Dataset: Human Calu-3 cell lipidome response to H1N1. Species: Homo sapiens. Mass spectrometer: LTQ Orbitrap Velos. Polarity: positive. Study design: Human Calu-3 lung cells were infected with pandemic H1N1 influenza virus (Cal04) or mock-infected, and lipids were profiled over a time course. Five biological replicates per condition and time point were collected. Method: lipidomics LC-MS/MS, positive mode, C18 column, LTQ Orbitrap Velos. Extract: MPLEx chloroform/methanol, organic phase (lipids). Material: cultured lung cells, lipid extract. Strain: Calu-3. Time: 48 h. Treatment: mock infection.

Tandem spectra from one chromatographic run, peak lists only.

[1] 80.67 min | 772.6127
(184.061 100) (309.352 4) (498.281 3) (504.519 10) (507.494 4) (563.510 4)
(589.686 3) (646.685 5) (684.555 4) (698.440 4) (703.432 3) (710.480 5)
(712.279 6) (729.577 11) (744.343 4) (750.295 4) (754.445 19) (755.575 8)

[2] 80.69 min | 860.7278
(184.090 100) (185.162 13) (186.075 11) (388.209 4) (393.318 4) (578.636 4)
(603.813 4) (604.430 3) (664.144 4) (675.676 6) (748.711 3) (800.638 11)
(825.714 6) (832.814 4) (842.035 4) (842.959 14) (843.650 16) (852.134 4)

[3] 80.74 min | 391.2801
(113.060 26) (148.937 81) (166.972 17) (261.038 23) (277.158 1) (279.074 100)
(331.142 3) (333.112 2) (347.926 1) (349.206 1) (363.270 1) (373.280 9)

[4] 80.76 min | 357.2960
(95.084 7) (115.037 100) (121.100 9) (133.049 6) (224.976 11) (266.994 10)
(268.995 8) (273.971 8) (274.953 7) (285.007 12) (286.006 18) (287.003 74)
(288.001 6) (296.920 7) (314.920 11) (315.006 9) (332.931 6) (357.299 16)

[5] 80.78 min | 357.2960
(113.085 12) (115.002 26) (133.004 12) (195.195 5) (217.202 6) (227.171 16)
(245.197 100) (265.310 7) (269.040 19) (287.236 6) (297.065 35) (298.124 13)
(313.208 11) (315.249 7) (321.247 11) (329.177 5) (339.262 67) (340.148 19)

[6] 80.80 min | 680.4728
(181.155 9) (311.280 9) (499.355 8) (542.347 8) (568.651 10) (584.373 12)
(595.305 8) (615.531 8) (617.172 8) (620.135 37) (621.416 21) (622.120 28)
(624.398 56) (648.579 12) (649.461 8) (661.707 13) (662.614 96) (663.479 100)

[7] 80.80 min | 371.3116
(101.058 31) (104.991 7) (106.085 7) (111.043 70) (116.967 24) (129.053 59)
(133.084 18) (147.064 10) (149.042 11) (195.033 82) (266.995 20) (268.259 16)
(281.047 7) (285.006 100) (285.902 15) (299.059 6) (328.896 8) (355.065 38)

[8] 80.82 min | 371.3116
(111.096 2) (129.009 15) (133.075 1) (147.018 14) (241.090 19) (253.157 1)
(259.144 60) (283.211 1) (288.960 1) (311.027 6) (313.168 2) (314.103 1)
(327.163 1) (329.117 3) (353.304 9) (354.337 6) (355.048 100) (355.680 2)

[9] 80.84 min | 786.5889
(184.005 100) (184.902 4) (277.040 2) (292.261 2) (311.354 2) (392.444 2)
(448.547 3) (509.487 2) (522.369 3) (644.565 2) (686.528 2) (698.819 2)
(724.586 2) (726.459 5) (727.598 4) (728.691 4) (729.322 2) (768.579 18)

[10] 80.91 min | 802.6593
(165.917 3) (183.960 100) (184.840 5) (320.123 3) (488.275 4) (597.528 3)
(635.841 2) (647.758 2) (661.745 3) (732.485 2) (740.600 2) (742.736 3)
(759.592 4) (766.916 2) (767.607 2) (784.658 23) (785.599 6) (793.696 3)

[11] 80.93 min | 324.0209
(226.111 2) (233.269 2) (250.055 2) (263.320 10) (263.977 100) (265.003 51)
(268.060 1) (277.239 2) (278.311 3) (280.080 4) (281.093 2) (282.178 2)
(289.190 3) (296.117 4) (305.263 4) (306.257 24) (307.134 13) (321.262 2)

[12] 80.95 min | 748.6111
(184.023 100) (185.045 7) (364.251 9) (548.482 3) (563.706 4) (607.675 8)
(688.474 5) (689.433 5) (690.650 9) (691.700 2) (704.413 2) (705.479 5)
(712.795 2) (713.436 2) (729.996 7) (730.805 9) (731.617 10) (739.048 4)

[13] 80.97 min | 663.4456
(439.197 12) (495.259 100) (551.320 67) (607.382 18) (663.449 2)

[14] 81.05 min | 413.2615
(171.077 6) (255.204 11) (269.216 5) (283.147 3) (299.210 3) (301.079 100)
(313.211 8) (339.194 6) (352.414 3) (353.124 12) (355.013 12) (367.103 7)
(370.184 5) (371.166 5) (377.141 4) (394.280 4) (395.248 34) (396.304 7)

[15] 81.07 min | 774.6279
(184.048 100) (184.974 5) (365.311 2) (462.362 3) (472.564 2) (501.526 2)
(517.710 2) (523.410 3) (633.689 2) (658.781 5) (684.290 2) (714.558 5)
(715.333 2) (731.587 9) (738.886 3) (744.758 3) (756.684 9) (757.846 2)

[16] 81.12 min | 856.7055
(184.037 100) (574.652 1) (592.625 2) (599.675 2) (600.583 3) (616.725 2)
(628.776 1) (743.659 1) (755.004 1) (796.734 3) (797.813 9) (838.672 4)
(839.941 2) (841.060 1)

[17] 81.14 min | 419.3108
(99.019 4) (99.070 4) (100.132 4) (109.100 5) (117.069 7) (123.079 5)
(124.046 4) (135.079 21) (149.021 100) (200.769 4) (222.972 6) (324.856 3)
(357.015 4) (359.043 7) (360.835 27) (361.169 7) (401.247 6) (401.366 4)

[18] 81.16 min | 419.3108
(127.133 45) (149.041 9) (219.204 3) (275.071 100) (293.080 43) (297.127 3)
(303.132 2) (316.772 2) (335.210 2) (359.058 14) (361.251 7) (363.148 3)
(373.352 3) (375.188 3) (378.228 3) (387.289 3) (401.226 41) (402.304 9)

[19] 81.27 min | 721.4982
(184.036 100) (185.091 9) (397.433 4) (465.317 4) (580.693 5) (585.146 5)
(594.499 4) (597.388 5) (617.272 9) (636.823 5) (660.537 6) (661.568 14)
(663.018 15) (677.267 9) (685.076 5) (702.908 22) (703.679 31) (712.031 4)

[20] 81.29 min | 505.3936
(375.236 7) (422.300 6) (429.285 14) (430.468 6) (445.243 33) (446.159 22)
(447.407 34) (448.686 9) (459.313 7) (461.470 7) (463.454 14) (469.425 12)
(475.327 7) (487.336 100) (488.279 85) (489.109 8) (496.295 23) (497.025 14)

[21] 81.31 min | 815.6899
(184.068 100) (455.409 8) (489.135 8) (550.483 9) (559.321 7) (601.479 10)
(671.711 14) (695.637 9) (713.315 7) (714.001 8) (730.596 15) (741.457 13)
(755.329 7) (757.195 21) (779.396 8) (786.069 9) (797.711 75) (798.772 28)

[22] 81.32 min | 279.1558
(95.084 40) (107.084 21) (109.100 27) (121.100 22) (123.079 23) (135.115 18)
(137.094 16) (149.021 100) (201.044 63) (205.972 26) (206.971 28) (207.972 37)
(218.905 29) (219.038 48) (221.004 15) (222.974 29) (261.131 16) (261.161 19)

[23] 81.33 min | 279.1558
(140.956 22) (149.127 20) (163.128 9) (167.001 11) (194.111 8) (201.101 6)
(205.154 81) (216.003 7) (219.041 26) (220.119 11) (223.127 6) (233.049 25)
(237.149 18) (243.129 25) (248.020 6) (251.238 11) (261.269 100) (262.130 19)

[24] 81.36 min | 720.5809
(184.028 100) (185.040 3) (464.249 2) (546.367 2) (565.381 2) (580.020 6)
(590.344 2) (594.535 3) (658.555 2) (659.729 2) (660.515 7) (662.114 6)
(663.138 3) (684.585 5) (701.576 4) (702.564 16) (703.541 9) (711.543 2)

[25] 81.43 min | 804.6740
(184.053 100) (295.138 4) (426.789 5) (534.397 4) (566.485 4) (591.443 9)
(621.723 4) (663.530 5) (717.676 5) (719.318 4) (730.367 4) (745.372 4)
(746.137 4) (760.552 4) (761.669 8) (774.779 7) (786.630 18) (787.503 13)

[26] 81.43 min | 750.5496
(91.053 2) (93.069 2) (95.085 4) (98.983 2) (124.998 3) (133.100 2)
(184.071 100) (185.075 19) (186.075 7) (207.962 2) (314.897 5) (315.898 4)
(316.899 8) (323.350 1) (387.290 2) (398.990 7) (399.991 7) (400.992 13)

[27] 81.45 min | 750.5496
(184.079 88) (185.213 25) (361.251 23) (364.372 57) (387.380 30) (390.416 77)
(392.429 20) (663.590 16) (665.234 18) (690.027 46) (690.899 20) (692.203 100)
(705.468 25) (707.621 32) (718.398 14) (731.773 24) (732.550 78) (733.594 36)

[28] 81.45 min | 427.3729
(101.058 54) (109.100 3) (111.043 100) (129.053 67) (147.063 5) (149.131 3)
(185.115 8) (203.126 3) (207.963 4) (224.975 3) (269.208 6) (295.147 4)
(300.949 5) (308.919 5) (312.918 8) (324.321 3) (334.079 3) (353.188 3)

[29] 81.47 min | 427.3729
(111.133 4) (129.003 12) (141.015 3) (185.099 3) (269.139 100) (287.200 21)
(295.150 1) (297.273 1) (315.244 8) (327.152 1) (364.082 1) (367.046 9)
(368.157 2) (369.251 4) (385.311 2) (391.292 2) (409.279 17) (410.201 6)

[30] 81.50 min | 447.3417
(99.029 12) (141.073 52) (149.038 5) (269.299 2) (281.283 2) (289.065 100)
(307.261 28) (317.238 2) (387.083 6) (389.310 5) (404.102 2) (405.197 3)
(411.296 3) (412.278 2) (429.318 20) (430.396 6) (431.185 3) (438.675 3)

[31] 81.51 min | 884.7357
(183.958 100) (351.311 3) (592.497 5) (599.514 3) (600.511 3) (616.509 2)
(620.640 2) (628.419 2) (629.702 2) (797.454 3) (799.706 4) (824.646 8)
(825.796 6) (826.741 3) (848.544 4) (854.724 3) (866.476 12) (867.650 8)

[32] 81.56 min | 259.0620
(72.078 4) (121.043 7) (147.075 6) (175.187 13) (177.175 4) (185.038 8)
(199.128 62) (200.105 8) (201.174 22) (213.218 13) (215.102 8) (217.114 36)
(218.064 8) (223.179 4) (230.253 8) (230.963 6) (241.045 100) (242.089 39)

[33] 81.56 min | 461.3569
(95.085 8) (97.100 4) (109.100 7) (121.099 5) (123.115 7) (135.079 4)
(137.999 18) (149.021 39) (161.999 7) (179.024 9) (205.963 6) (206.958 4)
(222.973 100) (223.975 29) (224.976 20) (242.809 4) (403.220 4) (459.179 4)

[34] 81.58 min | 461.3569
(155.144 15) (289.206 54) (303.212 26) (307.161 15) (329.234 14) (359.052 12)
(367.221 9) (401.110 97) (402.194 25) (403.205 100) (404.239 13) (415.348 9)
(419.283 8) (425.325 27) (431.244 13) (443.257 88) (444.235 61) (452.726 42)

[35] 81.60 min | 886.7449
(183.956 100) (185.052 23) (186.034 9) (504.409 9) (601.758 8) (602.572 10)
(604.496 11) (618.537 11) (671.695 10) (680.691 9) (741.415 10) (826.681 43)
(828.246 14) (842.356 8) (843.594 8) (868.606 28) (869.695 28) (879.073 9)

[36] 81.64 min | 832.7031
(183.976 100) (185.016 10) (185.998 5) (355.104 8) (544.369 2) (548.420 4)
(577.090 4) (594.497 4) (673.083 2) (739.481 5) (745.673 3) (747.580 3)
(772.270 8) (773.613 5) (774.605 3) (789.611 3) (814.634 10) (815.630 9)

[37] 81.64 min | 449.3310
(105.925 14) (105.967 14) (121.033 11) (137.998 17) (149.023 20) (179.024 64)
(205.963 22) (224.976 26) (264.981 42) (265.983 22) (266.002 25) (266.983 100)
(267.007 22) (304.942 36) (366.266 14) (391.225 19) (402.985 14)

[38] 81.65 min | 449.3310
(178.961 18) (290.161 26) (291.268 23) (335.403 11) (345.091 12) (349.087 10)
(364.044 13) (389.146 80) (390.350 24) (391.105 100) (391.983 11) (405.340 17)
(406.237 29) (407.240 36) (408.104 15) (430.426 12) (432.935 15) (440.942 14)

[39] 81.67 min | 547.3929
(305.116 100) (323.085 22) (361.061 2) (379.229 2) (417.234 7) (435.214 64)
(450.049 2) (459.278 2) (463.165 2) (487.231 10) (488.140 2) (489.265 10)
(503.258 2) (511.329 2) (528.799 5) (529.497 23) (530.365 43) (538.460 2)

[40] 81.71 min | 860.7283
(184.064 100) (185.032 23) (506.532 4) (561.578 5) (603.692 5) (604.351 4)
(723.890 10) (737.511 4) (772.779 4) (797.790 4) (799.963 6) (800.857 9)
(802.722 7) (818.711 6) (833.802 6) (842.748 20) (843.658 21) (851.372 5)

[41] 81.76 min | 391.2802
(71.081 6) (113.085 22) (148.993 71) (166.970 16) (261.010 22) (279.098 100)
(331.048 3) (373.273 6) (374.262 2)

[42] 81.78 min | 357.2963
(95.085 10) (115.038 100) (206.968 9) (224.976 12) (266.996 11) (268.993 14)
(272.912 11) (273.973 10) (285.006 17) (286.007 11) (287.003 79) (287.999 11)
(296.918 13) (314.923 13) (315.008 12) (315.165 8) (332.933 14) (339.225 9)

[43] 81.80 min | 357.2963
(113.142 13) (115.087 22) (133.029 26) (209.035 9) (227.191 8) (245.105 97)
(269.025 29) (271.920 5) (283.197 15) (285.220 7) (296.868 44) (298.973 9)
(311.210 14) (313.238 8) (321.093 11) (329.165 6) (339.282 100) (340.219 42)

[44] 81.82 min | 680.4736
(483.412 8) (492.484 10) (521.900 8) (584.419 8) (594.761 14) (603.685 8)
(604.381 9) (606.266 7) (619.806 18) (620.691 12) (622.026 32) (623.319 14)
(624.367 26) (644.594 13) (648.368 7) (662.470 100) (663.438 57) (676.341 19)

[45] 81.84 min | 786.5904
(183.988 100) (311.337 2) (392.478 3) (504.428 6) (652.449 2) (672.749 2)
(702.973 2) (726.316 2) (727.677 4) (742.644 8) (743.529 3) (744.897 3)
(750.861 2) (752.617 2) (757.830 4) (764.704 2) (768.635 13) (769.636 14)

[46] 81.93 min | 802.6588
(184.064 100) (518.195 2) (522.135 2) (538.649 2) (579.206 3) (661.585 3)
(717.566 3) (718.405 2) (742.897 2) (758.029 3) (765.885 2) (766.641 2)
(767.866 3) (773.380 3) (777.491 2) (784.541 12) (785.523 4) (802.667 61)

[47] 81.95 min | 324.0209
(226.060 2) (235.211 3) (249.179 4) (261.079 2) (263.066 4) (264.045 100)
(264.936 42) (266.160 4) (268.180 2) (277.824 4) (279.350 2) (280.280 3)
(281.189 3) (282.219 2) (288.171 3) (305.355 12) (306.252 26) (307.114 9)

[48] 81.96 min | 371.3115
(101.058 23) (104.991 9) (106.085 13) (111.043 60) (116.966 9) (129.053 61)
(133.084 26) (147.063 12) (195.033 93) (266.995 17) (268.260 14) (268.947 5)
(285.006 77) (285.902 21) (299.057 5) (310.994 5) (328.896 6) (355.065 100)

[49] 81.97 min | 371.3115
(111.010 2) (128.963 15) (146.976 14) (241.062 21) (258.264 2) (259.123 63)
(268.164 2) (283.171 1) (311.061 7) (312.035 1) (312.955 1) (313.962 1)
(327.214 2) (329.002 3) (353.202 8) (354.368 8) (355.064 100) (355.955 1)

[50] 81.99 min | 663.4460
(439.198 14) (495.260 100) (551.321 69) (607.383 19) (663.449 2)

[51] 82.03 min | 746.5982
(183.984 100) (184.995 2) (508.423 1) (547.417 12) (561.057 2) (605.682 31)
(658.140 1) (661.141 1) (673.479 1) (686.170 6) (688.103 3) (703.519 3)
(727.715 2) (728.551 7) (729.479 9)

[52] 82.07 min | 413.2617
(255.320 5) (269.306 5) (283.243 4) (297.269 4) (299.295 3) (301.101 100)
(301.780 3) (313.152 3) (325.155 4) (353.133 15) (354.341 3) (355.062 10)
(371.195 8) (374.460 3) (377.262 5) (395.354 31) (396.298 10) (404.270 4)

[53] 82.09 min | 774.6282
(184.024 100) (369.095 2) (414.279 2) (504.792 2) (547.246 3) (629.713 2)
(633.718 7) (644.530 4) (661.595 2) (713.488 4) (714.443 2) (717.206 2)
(728.456 2) (730.439 3) (731.683 24) (752.212 4) (756.689 28) (757.704 6)

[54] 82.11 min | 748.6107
(183.991 100) (184.995 10) (186.044 5) (364.259 13) (385.281 3) (548.498 3)
(563.689 9) (607.745 3) (688.423 10) (690.059 8) (690.933 6) (704.373 3)
(705.489 6) (712.592 4) (730.050 10) (730.737 22) (731.539 17) (740.294 3)

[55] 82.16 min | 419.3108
(95.084 5) (95.982 4) (110.048 5) (123.115 6) (135.079 25) (149.021 100)
(151.145 5) (151.182 4) (263.758 4) (275.967 6) (348.031 4) (349.660 4)
(359.038 10) (360.834 44) (361.166 9) (401.199 5) (401.260 5)

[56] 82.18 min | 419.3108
(85.097 10) (127.059 47) (149.052 14) (261.097 2) (275.109 100) (293.169 33)
(331.137 4) (334.195 4) (359.112 13) (360.177 4) (361.193 8) (363.309 3)
(374.871 3) (376.063 3) (377.292 4) (383.352 4) (401.274 27) (402.332 12)

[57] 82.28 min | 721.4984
(184.019 100) (185.004 20) (533.556 7) (537.729 5) (595.384 8) (603.561 5)
(633.499 9) (639.330 5) (661.393 29) (662.805 6) (663.570 5) (676.986 10)
(679.108 7) (680.414 7) (686.405 5) (702.932 16) (703.676 37) (704.554 14)

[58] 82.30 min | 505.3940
(221.149 8) (379.251 9) (411.393 13) (414.050 7) (417.166 8) (421.223 10)
(422.802 7) (428.187 12) (445.200 42) (446.198 18) (447.255 29) (462.291 9)
(463.302 11) (469.322 9) (470.352 7) (487.371 100) (488.320 80) (496.917 27)

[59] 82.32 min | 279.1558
(95.085 27) (109.100 20) (121.100 21) (123.079 12) (123.116 17) (147.115 14)
(149.022 100) (182.991 15) (201.044 20) (205.971 26) (206.972 17) (207.971 20)
(218.906 21) (219.037 68) (222.974 16) (236.999 13) (261.163 15) (261.217 18)

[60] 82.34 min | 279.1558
(112.083 7) (123.021 7) (153.083 8) (161.146 8) (167.102 14) (181.001 13)
(193.945 10) (199.025 6) (205.059 67) (209.157 8) (219.077 30) (233.051 18)
(236.999 11) (247.275 14) (250.273 17) (251.108 17) (261.284 100) (262.280 16)

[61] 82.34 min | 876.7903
(95.084 25) (97.100 13) (109.100 19) (111.115 6) (121.099 15) (123.115 11)
(124.999 5) (135.115 13) (146.980 32) (184.071 100) (185.074 9) (186.075 7)
(239.233 6) (247.241 5) (265.248 7) (575.498 5) (577.511 21) (603.526 14)

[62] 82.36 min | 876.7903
(483.462 2) (549.561 3) (551.491 2) (575.588 6) (576.612 6) (577.558 100)
(578.568 7) (603.659 33) (604.651 3) (605.749 4) (634.679 2) (675.499 2)
(691.956 2) (816.703 2) (817.662 56) (818.684 10) (858.830 10) (859.880 15)

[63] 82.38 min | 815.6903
(184.054 85) (403.343 7) (489.091 15) (509.525 8) (558.893 7) (559.501 18)
(573.642 10) (645.416 8) (672.657 7) (716.202 10) (743.816 7) (754.710 8)
(755.719 12) (756.652 11) (757.526 8) (771.222 14) (797.614 100) (798.675 7)

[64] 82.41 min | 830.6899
(183.988 100) (185.031 3) (499.327 1) (574.800 4) (590.721 2) (592.591 1)
(607.097 2) (665.967 1) (689.750 3) (717.718 1) (724.436 1) (768.511 2)
(770.317 3) (771.541 3) (812.814 9) (813.436 2)

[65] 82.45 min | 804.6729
(183.994 100) (185.066 7) (309.208 5) (522.926 5) (591.482 12) (663.456 11)
(665.583 4) (726.600 4) (744.387 4) (745.550 10) (761.265 14) (762.557 4)
(772.540 4) (774.367 5) (786.605 22) (787.722 20) (789.159 5) (795.729 7)

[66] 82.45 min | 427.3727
(95.085 7) (101.059 74) (109.100 3) (111.043 100) (121.026 5) (121.099 5)
(123.079 4) (123.115 5) (129.053 38) (139.110 3) (205.961 5) (207.968 4)
(224.975 6) (234.109 6) (300.951 6) (312.918 11) (334.078 4) (353.192 3)

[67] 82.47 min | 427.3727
(111.107 4) (129.001 13) (141.163 2) (185.120 4) (203.158 2) (269.177 100)
(287.139 23) (295.243 2) (297.161 2) (315.221 8) (353.327 2) (367.056 9)
(367.962 1) (369.156 4) (384.153 1) (385.188 2) (409.268 11) (410.264 8)

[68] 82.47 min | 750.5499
(119.084 2) (120.965 2) (121.101 2) (124.999 2) (146.979 1) (164.007 3)
(184.071 100) (185.074 19) (186.075 7) (207.965 2) (314.897 2) (316.898 3)
(361.268 4) (387.283 5) (398.989 11) (399.991 11) (400.991 24) (707.492 2)

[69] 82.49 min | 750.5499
(184.068 44) (184.921 15) (361.309 20) (364.218 61) (387.344 12) (390.295 51)
(507.238 12) (565.616 21) (647.967 13) (674.729 14) (690.546 33) (691.844 49)
(693.032 40) (707.570 34) (714.310 19) (731.506 19) (732.453 100) (733.514 19)

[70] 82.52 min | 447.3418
(141.080 56) (149.123 3) (267.185 2) (289.072 100) (307.198 30) (337.275 2)
(375.185 5) (386.437 4) (387.162 6) (388.188 3) (389.238 9) (390.082 4)
(404.690 3) (411.342 2) (415.224 3) (420.035 4) (429.340 19) (430.182 10)

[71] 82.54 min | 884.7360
(183.998 100) (504.481 2) (508.430 2) (592.499 2) (599.630 2) (600.558 2)
(601.970 5) (616.675 2) (618.733 2) (701.817 4) (799.744 3) (821.919 3)
(824.781 7) (825.823 7) (826.885 2) (848.765 2) (866.775 9) (867.752 12)

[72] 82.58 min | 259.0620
(157.083 13) (159.120 9) (170.196 12) (175.066 13) (181.223 9) (197.145 8)
(199.190 29) (200.063 12) (203.210 15) (204.193 12) (213.133 50) (216.099 18)
(217.125 50) (223.032 21) (227.233 20) (241.230 100) (242.098 50) (242.958 10)

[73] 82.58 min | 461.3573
(95.085 6) (97.100 6) (109.100 5) (121.100 4) (123.115 7) (135.114 4)
(137.999 15) (149.021 30) (161.998 5) (179.025 9) (205.970 6) (222.973 100)
(223.975 26) (224.975 22) (254.248 3) (266.707 3) (403.219 4) (459.194 3)

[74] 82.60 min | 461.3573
(155.129 11) (267.273 9) (289.271 30) (303.237 16) (307.155 20) (361.208 9)
(387.228 13) (401.225 75) (402.413 10) (403.286 100) (405.271 15) (415.232 17)
(419.172 18) (425.375 12) (429.181 14) (443.260 74) (444.303 44) (452.324 14)
